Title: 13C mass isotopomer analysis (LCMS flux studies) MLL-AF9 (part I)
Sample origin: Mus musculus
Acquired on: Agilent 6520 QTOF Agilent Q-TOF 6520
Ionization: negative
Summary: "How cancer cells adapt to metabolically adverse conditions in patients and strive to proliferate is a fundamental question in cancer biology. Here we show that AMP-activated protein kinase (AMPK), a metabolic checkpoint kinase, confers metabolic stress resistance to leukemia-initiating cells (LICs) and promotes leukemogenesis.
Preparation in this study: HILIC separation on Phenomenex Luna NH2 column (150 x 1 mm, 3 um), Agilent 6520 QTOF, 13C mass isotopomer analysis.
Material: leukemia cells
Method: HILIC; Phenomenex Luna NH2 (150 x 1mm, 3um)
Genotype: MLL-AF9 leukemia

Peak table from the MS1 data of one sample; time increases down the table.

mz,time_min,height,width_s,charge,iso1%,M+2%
489.273,26.85,3.4e3,52,-,-,-
393.030,26.85,3.0e3,12,-,-,-
267.170,26.85,2.7e3,12,-,-,-
488.271,26.85,2.4e3,28,-,-,-
499.277,26.85,2.2e3,48,-,-,-
460.228,26.85,2.2e3,54,-,-,-
500.266,26.85,1.3e3,20,-,-,-
516.176,26.85,1.2e3,11,-,-,-
529.286,26.87,3.1e3,54,1,44,59
664.329,26.87,2.4e3,30,-,-,-
303.147,26.87,1.9e3,12,-,-,-
403.184,26.87,1.5e3,50,-,-,-
353.014,26.88,3.6e3,10,1,21,43
517.269,26.88,2.5e3,50,-,-,-
279.229,26.88,2.1e3,9,-,-,-
253.216,26.88,1.7e3,9,-,-,-
594.962,26.88,1.6e3,6,-,-,-
446.230,26.88,1.6e3,37,-,-,-
431.178,26.88,1.3e3,33,-,-,-
239.058,26.90,5.2e3,9,-,-,-
223.027,26.90,5.0e3,11,1,23,-
241.217,26.90,3.6e3,8,-,-,-
663.343,26.90,3.4e3,49,-,-,-
279.232,26.90,1.8e3,9,-,-,-
360.136,26.90,1.6e3,9,-,-,-
425.074,26.90,1.5e3,7,-,-,-
504.267,26.90,1.5e3,29,-,-,-
431.184,26.90,1.5e3,12,-,-,-
666.315,26.90,1.3e3,6,-,-,-
276.930,26.92,2.4e3,29,-,-,-
403.044,26.92,2.0e3,6,-,-,-
415.176,26.92,2.0e3,40,-,-,-
519.262,26.93,2.9e3,9,-,-,-
545.288,26.93,1.6e3,27,-,-,-
183.010,26.93,1.4e3,14,-,-,-
531.283,26.95,1.8e3,32,-,-,-
174.956,26.95,1.6e3,9,-,-,-
543.283,26.95,1.4e3,16,-,-,-
374.142,26.95,1.3e3,5,-,-,-
388.130,26.97,2.2e3,31,-,-,-
273.155,26.97,1.7e3,11,-,-,-
314.904,26.97,1.6e3,29,-,-,-
328.168,26.97,1.4e3,8,-,-,-
390.128,26.97,1.3e3,22,-,-,-
336.898,26.97,1.3e3,36,-,-,-
293.176,26.98,4.0e3,11,-,-,-
329.094,26.98,1.6e3,14,-,-,-
329.921,26.98,1.5e3,30,-,-,-
249.159,27.00,5.3e3,10,-,-,-
474.234,27.00,1.7e3,34,-,-,-
351.220,27.00,1.5e3,9,-,-,-
427.050,27.00,1.4e3,13,-,-,-
281.247,27.02,5.1e3,11,1,30,-
288.094,27.02,3.1e3,8,-,-,-
274.051,27.02,2.4e3,21,-,-,-
422.109,27.02,1.6e3,31,-,-,-
330.080,27.02,1.5e3,42,-,-,-
694.955,27.02,1.5e3,6,-,-,-
424.091,27.02,1.4e3,12,-,-,-
473.243,27.02,1.3e3,11,-,-,-
347.108,27.03,5.3e3,7,-,-,-
423.042,27.03,3.9e3,10,-,-,-
425.057,27.03,3.4e3,9,-,-,-
331.103,27.03,2.4e3,20,-,-,-
449.034,27.03,2.1e3,9,-,-,-
569.102,27.03,1.7e3,4,-,-,-
417.182,27.03,1.5e3,23,-,-,-
372.135,27.03,1.4e3,28,-,-,-
299.079,27.03,1.4e3,9,-,-,-
397.079,27.05,3.6e3,11,1,36,-
307.193,27.05,2.0e3,8,-,-,-
337.204,27.05,1.5e3,6,-,-,-
426.055,27.05,1.4e3,5,-,-,-
652.138,27.05,1.3e3,12,-,-,-
423.081,27.07,2.7e3,8,-,-,-
269.247,27.07,2.7e3,10,-,-,-
477.057,27.07,1.8e3,6,-,-,-
421.079,27.07,1.5e3,6,-,-,-
271.155,27.08,3.9e3,24,-,-,-
497.284,27.08,1.7e3,16,-,-,-
456.234,27.08,1.5e3,30,-,-,-
599.314,27.08,1.5e3,6,-,-,-
420.086,27.10,1.5e3,12,-,-,-
650.142,27.12,2.6e3,26,-,-,-
260.917,27.13,2.0e3,20,-,-,-
913.484,27.13,1.7e3,25,-,-,-
272.146,27.13,1.4e3,11,-,-,-
513.068,27.15,2.8e3,11,1,53,72
468.228,27.17,2.0e3,6,-,-,-
488.271,27.17,1.8e3,6,-,-,-
587.105,27.18,2.4e3,30,-,-,-
371.085,27.18,1.9e3,23,-,-,-
505.026,27.18,1.5e3,10,-,-,-
559.175,27.18,1.3e3,29,-,-,-
347.090,27.20,5.8e3,9,-,-,-
387.061,27.20,5.4e3,10,1,21,-
597.098,27.20,2.9e3,12,1,35,-
349.085,27.20,2.4e3,15,-,-,-
649.207,27.20,2.2e3,17,-,-,-
525.127,27.22,2.8e3,4,-,-,-
937.480,27.22,2.0e3,24,-,-,-
939.494,27.22,2.0e3,28,-,-,-
447.126,27.22,1.8e3,12,-,-,-
348.088,27.22,1.6e3,8,-,-,-
409.130,27.22,1.5e3,8,-,-,-
345.084,27.23,2.7e3,5,-,-,-
134.893,27.23,2.1e3,65,-,-,-
484.134,27.23,1.7e3,23,-,-,-
174.955,27.23,1.6e3,23,-,-,-
963.496,27.23,1.3e3,25,-,-,-
471.100,27.25,1.5e3,10,-,-,-
651.188,27.25,1.4e3,11,-,-,-
569.095,27.27,2.5e3,30,-,-,-
488.269,27.27,1.3e3,19,-,-,-
999.520,27.28,5.8e3,14,2,107,-
537.039,27.28,1.8e3,15,-,-,-
458.232,27.28,1.7e3,21,-,-,-
483.132,27.30,3.8e3,25,-,-,-
623.085,27.30,1.6e3,20,-,-,-
493.101,27.32,1.6e3,9,-,-,-
635.343,27.32,1.5e3,15,-,-,-
525.132,27.33,4.1e3,11,1,40,-
343.085,27.33,2.5e3,13,-,-,-
944.530,27.35,1.4e3,41,1,55,-
987.023,27.35,1.3e3,10,-,-,-
978.514,27.37,5.9e3,13,2,101,-
447.132,27.37,3.1e3,18,-,-,-
957.249,27.37,2.7e3,19,1,84,52
897.283,27.38,3.3e3,19,1,80,40
392.292,27.38,1.4e3,14,-,-,-
227.201,27.38,1.3e3,182,-,-,-
311.113,27.40,5.6e3,12,1,30,-
957.508,27.40,5.2e3,14,2,105,-
452.158,27.40,1.9e3,12,1,46,-
526.128,27.40,1.4e3,7,-,-,-
966.007,27.40,1.4e3,14,1,48,-
819.305,27.42,4.8e3,9,1,63,-
451.160,27.42,3.8e3,13,1,44,22
471.257,27.42,3.1e3,43,2,38,-
943.528,27.42,2.4e3,49,-,-,-
425.059,27.42,1.9e3,13,-,-,-
793.308,27.42,1.8e3,11,1,58,64
818.303,27.42,1.5e3,4,-,-,-
965.514,27.43,4.0e3,98,-,-,-
463.140,27.43,1.5e3,11,-,-,-
570.100,27.45,1.2e3,28,-,-,-
915.501,27.47,3.1e3,39,-,-,-
734.494,27.50,2.9e3,30,1,54,-
457.245,27.50,2.8e3,41,-,-,-
724.510,27.50,1.9e3,17,-,-,-
609.054,27.52,3.0e3,16,1,46,33
471.763,27.52,1.3e3,31,-,-,-
620.138,27.52,1.3e3,6,-,-,-
312.906,27.53,1.7e3,28,-,-,-
143.105,27.53,1.5e3,11,-,-,-
623.100,27.55,2.7e3,12,1,43,38
916.502,27.55,1.7e3,40,-,-,-
347.087,27.55,1.5e3,8,-,-,-
472.246,27.55,1.5e3,14,-,-,-
419.252,27.55,1.5e3,5,-,-,-
249.973,27.55,1.4e3,41,-,-,-
529.285,27.55,1.3e3,37,-,-,-
199.803,27.55,1.2e3,53,-,-,-
599.107,27.57,4.6e3,23,1,47,-
650.139,27.57,3.4e3,11,-,-,-
619.128,27.57,2.5e3,27,1,54,-
763.524,27.57,2.0e3,31,-,-,-
544.112,27.57,1.5e3,7,-,-,-
260.917,27.57,1.4e3,10,-,-,-
421.095,27.57,1.3e3,9,-,-,-
210.931,27.57,1.3e3,9,-,-,-
689.490,27.57,1.3e3,48,-,-,-
419.083,27.58,3.9e3,40,1,39,-
617.119,27.58,3.9e3,16,1,55,-
621.113,27.58,3.2e3,12,1,57,-
502.099,27.58,3.1e3,60,-,-,-
423.091,27.58,2.1e3,84,-,-,-
457.743,27.58,1.6e3,22,-,-,-
327.031,27.60,4.7e3,34,-,-,-
646.451,27.60,3.9e3,50,-,-,-
713.061,27.60,3.9e3,12,1,62,86
330.918,27.60,2.8e3,32,-,-,-
405.032,27.60,1.6e3,13,-,-,-
330.079,27.60,1.4e3,48,-,-,-
332.914,27.60,1.3e3,31,-,-,-
820.541,27.60,1.3e3,5,-,-,-
601.117,27.62,2.0e3,12,1,35,-
259.919,27.62,1.9e3,31,-,-,-
804.559,27.62,1.5e3,8,-,-,-
422.107,27.62,1.3e3,25,-,-,-
607.055,27.63,3.9e3,18,1,56,-
306.073,27.63,1.9e3,29,-,-,-
818.583,27.63,1.7e3,24,1,66,-
663.457,27.63,1.6e3,44,-,-,-
731.088,27.63,1.5e3,15,-,-,-
696.466,27.63,1.5e3,46,-,-,-
261.054,27.63,1.4e3,28,-,-,-
1001.027,27.65,3.4e3,14,1,33,-
289.061,27.65,1.8e3,16,-,-,-
836.541,27.67,4.7e3,46,-,-,-
211.078,27.67,2.9e3,19,-,-,-
980.523,27.67,1.8e3,21,-,-,-
276.930,27.67,1.7e3,36,-,-,-
329.089,27.67,1.6e3,22,-,-,-
461.031,27.67,1.5e3,25,-,-,-
347.085,27.67,1.4e3,22,-,-,-
738.506,27.68,4.2e3,100,-,-,-
1001.528,27.68,2.0e3,16,-,-,-
260.919,27.70,1.5e3,6,-,-,-
613.157,27.72,4.3e3,15,1,55,48
850.559,27.72,1.3e3,42,-,-,-
695.461,27.75,3.0e3,61,-,-,-
343.084,27.75,2.3e3,10,-,-,-
775.510,27.75,2.3e3,5,-,-,-
959.514,27.75,1.4e3,16,-,-,-
872.572,27.75,1.4e3,46,-,-,-
721.484,27.75,1.3e3,62,-,-,-
482.251,27.77,3.8e3,75,-,-,-
345.083,27.77,3.5e3,23,-,-,-
750.440,27.77,1.8e3,16,-,-,-
483.153,27.77,1.5e3,6,-,-,-
941.514,27.78,2.2e3,85,1,51,-
885.542,27.78,1.9e3,24,-,-,-
459.019,27.78,1.8e3,62,-,-,-
467.125,27.80,3.7e3,26,-,-,-
543.126,27.80,3.1e3,11,-,-,-
851.134,27.80,1.9e3,23,-,-,-
794.170,27.80,1.3e3,22,-,-,-
847.593,27.82,2.1e3,21,-,-,-
849.552,27.82,2.1e3,29,-,-,-
652.136,27.82,1.8e3,33,-,-,-
861.524,27.82,1.6e3,15,-,-,-
853.132,27.82,1.6e3,43,1,62,-
585.106,27.82,1.5e3,16,-,-,-
780.537,27.82,1.4e3,41,-,-,-
888.585,27.83,4.7e3,75,-,-,-
265.146,27.83,1.8e3,52,-,-,-
966.517,27.85,2.7e3,85,1,60,-
871.567,27.85,2.2e3,40,-,-,-
959.012,27.85,2.1e3,25,-,-,-
763.172,27.87,2.4e3,18,1,58,39
437.266,27.87,2.0e3,30,-,-,-
797.545,27.87,1.4e3,32,-,-,-
774.524,27.88,3.3e3,20,-,-,-
544.131,27.88,1.7e3,15,-,-,-
467.130,27.92,2.8e3,44,-,-,-
779.534,27.92,1.6e3,27,-,-,-
866.559,27.92,1.4e3,21,-,-,-
959.522,27.92,1.2e3,19,-,-,-
581.128,27.93,3.1e3,7,-,-,-
531.083,27.93,1.7e3,10,-,-,-
821.561,27.93,1.6e3,48,-,-,-
749.442,27.95,3.7e3,48,1,52,-
751.455,27.95,1.8e3,32,1,45,-
725.452,27.95,1.7e3,12,-,-,-
261.058,27.95,1.3e3,10,-,-,-
844.490,27.97,4.2e3,34,-,-,-
789.077,27.97,2.4e3,21,1,58,-
861.518,27.97,1.9e3,13,-,-,-
673.128,27.97,1.8e3,15,1,68,54
561.257,27.97,1.8e3,10,-,-,-
848.576,27.97,1.7e3,9,-,-,-
792.166,27.97,1.2e3,35,-,-,-
463.278,27.98,1.8e3,39,-,-,-
725.462,27.98,1.6e3,11,-,-,-
852.141,27.98,1.3e3,43,-,-,-
667.157,27.98,1.3e3,15,-,-,-
741.168,28.00,5.7e3,21,1,58,62
541.161,28.00,4.4e3,24,1,50,-
529.077,28.00,2.8e3,18,1,39,43
724.508,28.00,2.8e3,29,-,-,-
860.460,28.00,2.5e3,44,-,-,-
525.106,28.00,2.1e3,10,-,-,-
745.156,28.00,1.2e3,20,-,-,-
846.490,28.02,3.1e3,37,-,-,-
915.528,28.02,1.3e3,6,-,-,-
851.142,28.03,2.2e3,19,-,-,-
849.555,28.03,1.7e3,12,-,-,-
753.467,28.03,1.7e3,51,1,44,-
737.176,28.05,6.0e3,32,1,65,-
543.135,28.05,5.1e3,18,1,48,-
834.119,28.05,4.5e3,26,-,-,-
886.549,28.05,1.6e3,35,-,-,-
719.172,28.07,5.2e3,37,1,57,37
545.125,28.07,3.0e3,22,1,57,-
847.580,28.07,2.8e3,14,-,-,-
845.494,28.07,2.2e3,41,-,-,-
862.460,28.07,1.5e3,19,-,-,-
581.096,28.08,4.3e3,8,-,-,-
274.047,28.08,1.6e3,5,-,-,-
561.249,28.08,1.6e3,13,1,53,-
286.099,28.08,1.6e3,31,-,-,-
419.253,28.08,1.4e3,39,-,-,-
835.117,28.10,5.2e3,23,1,54,30
791.174,28.10,3.3e3,25,-,-,-
792.187,28.10,1.5e3,16,-,-,-
755.142,28.10,1.4e3,31,-,-,-
793.179,28.12,2.9e3,60,1,63,47
851.152,28.12,2.4e3,14,-,-,-
482.752,28.12,1.9e3,62,-,-,-
808.514,28.12,1.4e3,34,-,-,-
359.115,28.12,1.4e3,12,-,-,-
119.033,28.13,2.1e3,62,-,-,-
780.530,28.13,1.6e3,11,-,-,-
751.462,28.13,1.4e3,17,-,-,-
832.967,28.13,1.3e3,47,2,110,-
466.135,28.15,3.6e3,25,-,-,-
885.549,28.15,2.2e3,35,-,-,-
849.642,28.15,1.3e3,12,-,-,-
312.170,28.17,1.5e3,82,-,-,-
525.100,28.18,2.5e3,8,-,-,-
826.548,28.18,1.3e3,53,-,-,-
595.133,28.18,1.2e3,6,-,-,-
790.203,28.20,5.5e3,21,1,58,-
847.596,28.23,2.8e3,12,-,-,-
915.548,28.23,1.5e3,12,-,-,-
593.159,28.25,5.7e3,13,1,30,-
733.216,28.25,5.6e3,22,1,70,-
595.138,28.27,1.3e3,15,-,-,-
470.255,28.28,3.1e3,50,-,-,-
847.615,28.30,2.9e3,11,-,-,-
739.507,28.32,2.3e3,80,-,-,-
750.526,28.33,1.4e3,24,-,-,-
695.450,28.35,2.1e3,14,-,-,-
289.058,28.37,2.1e3,68,-,-,-
583.201,28.37,1.5e3,25,1,58,-
662.225,28.38,2.9e3,19,-,-,-
795.193,28.38,1.4e3,7,-,-,-
471.262,28.38,1.3e3,10,-,-,-
463.143,28.40,4.0e3,24,1,45,-
852.163,28.40,1.8e3,11,-,-,-
720.205,28.40,1.5e3,9,-,-,-
482.757,28.40,1.4e3,16,-,-,-
802.574,28.42,2.8e3,62,-,-,-
329.094,28.42,1.6e3,13,-,-,-
739.181,28.43,4.5e3,40,1,64,-
764.531,28.43,3.9e3,102,-,-,-
804.568,28.45,3.6e3,92,-,-,-
848.627,28.45,2.3e3,10,-,-,-
776.530,28.45,1.3e3,7,-,-,-
801.548,28.47,5.8e3,36,-,-,-
688.495,28.47,2.1e3,102,-,-,-
653.118,28.47,1.8e3,14,-,-,-
815.190,28.47,1.8e3,27,1,65,-
915.238,28.47,1.3e3,16,-,-,-
907.139,28.48,4.5e3,40,-,-,-
765.541,28.48,1.9e3,90,-,-,-
525.136,28.48,1.3e3,16,-,-,-
774.537,28.50,5.5e3,52,-,-,-
909.140,28.50,4.2e3,34,1,61,-
798.547,28.50,1.8e3,28,-,-,-
593.130,28.50,1.8e3,77,1,54,-
652.138,28.52,2.8e3,46,-,-,-
864.222,28.52,1.8e3,25,1,55,-
801.136,28.52,1.5e3,52,-,-,-
861.224,28.53,3.8e3,22,-,-,-
649.471,28.53,2.6e3,123,-,-,-
616.470,28.53,1.4e3,58,-,-,-
634.484,28.53,1.3e3,73,-,-,-
650.137,28.55,4.4e3,85,-,-,-
345.083,28.55,3.1e3,44,-,-,-
392.290,28.55,3.0e3,53,-,-,-
347.091,28.55,1.4e3,6,-,-,-
649.137,28.57,6.0e3,40,-,-,-
775.536,28.57,3.3e3,44,1,38,-
862.608,28.57,2.2e3,27,-,-,-
780.540,28.57,2.1e3,33,-,-,-
371.241,28.57,1.6e3,20,-,-,-
248.043,28.57,1.5e3,60,-,-,-
651.138,28.58,4.2e3,46,-,-,-
908.141,28.58,3.2e3,39,-,-,-
803.574,28.58,1.4e3,39,-,-,-
863.220,28.60,3.0e3,21,-,-,-
862.224,28.62,2.7e3,22,-,-,-
750.521,28.62,1.7e3,20,-,-,-
911.140,28.62,1.6e3,29,-,-,-
619.148,28.62,1.5e3,27,-,-,-
447.229,28.62,1.4e3,8,-,-,-
501.254,28.62,1.3e3,10,-,-,-
543.103,28.62,1.3e3,43,-,-,-
807.236,28.62,1.3e3,39,1,72,-
771.191,28.63,2.8e3,27,-,-,-
467.128,28.63,1.7e3,4,-,-,-
331.266,28.63,1.4e3,37,-,-,-
776.539,28.63,1.4e3,5,-,-,-
779.553,28.65,2.5e3,133,-,-,-
653.112,28.65,1.9e3,29,-,-,-
617.151,28.65,1.9e3,25,-,-,-
504.097,28.65,1.8e3,201,-,-,-
791.561,28.65,1.7e3,43,-,-,-
617.426,28.65,1.6e3,8,-,-,-
265.147,28.65,1.6e3,39,-,-,-
195.810,28.65,1.5e3,122,-,-,-
677.497,28.67,2.4e3,39,-,-,-
618.148,28.67,1.3e3,10,-,-,-
370.243,28.68,4.8e3,55,1,30,-
814.553,28.68,4.6e3,37,1,31,-
914.244,28.68,2.6e3,67,-,-,-
766.537,28.68,1.6e3,44,-,-,-
739.510,28.68,1.6e3,36,-,-,-
